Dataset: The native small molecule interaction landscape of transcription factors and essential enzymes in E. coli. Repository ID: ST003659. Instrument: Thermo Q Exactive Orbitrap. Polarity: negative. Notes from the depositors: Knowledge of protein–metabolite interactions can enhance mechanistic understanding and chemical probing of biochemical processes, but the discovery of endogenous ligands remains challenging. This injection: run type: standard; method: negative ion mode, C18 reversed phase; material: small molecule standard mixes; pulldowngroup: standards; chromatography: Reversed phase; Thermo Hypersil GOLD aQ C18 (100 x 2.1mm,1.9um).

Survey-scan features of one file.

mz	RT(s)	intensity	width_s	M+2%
181.159	234	3.5e4	4	-
439.850	234	3.5e4	12	-
376.119	234	2.5e4	6	-
481.140	234	2.3e4	30	-
389.218	234	2.2e4	39	-
355.898	234	2.1e4	12	-
646.785	234	2.1e4	10	-
406.893	234	1.9e4	8	-
452.845	234	1.7e4	9	-
250.920	235	8.9e4	14	-
536.834	235	4.2e4	11	-
588.060	235	4.1e4	4	-
398.844	235	2.7e4	10	-
271.061	235	2.6e4	5	-
260.045	235	2.1e4	10	-
558.778	235	2.0e4	7	-
568.806	236	1.2e5	13	-
530.860	236	1.1e5	5	-
323.169	236	1.0e5	15	-
484.854	236	1.0e5	13	-
240.103	236	9.7e4	4	-
271.192	236	8.9e4	18	-
266.890	236	6.2e4	14	-
286.044	236	5.4e4	61	-
632.817	236	4.2e4	11	-
636.782	236	3.5e4	11	-
694.788	236	2.7e4	10	-
214.948	236	2.5e4	10	-
454.842	236	2.4e4	10	-
364.900	236	2.4e4	10	-
360.901	236	2.3e4	8	-
415.198	236	2.2e4	6	-
174.894	236	2.2e4	11	-
335.077	236	2.0e4	6	-
311.925	236	2.0e4	10	-
264.935	236	1.9e4	9	-
185.154	236	1.8e4	5	-
175.019	236	1.6e4	9	-
516.826	237	1.2e5	13	-
386.868	237	7.6e4	14	-
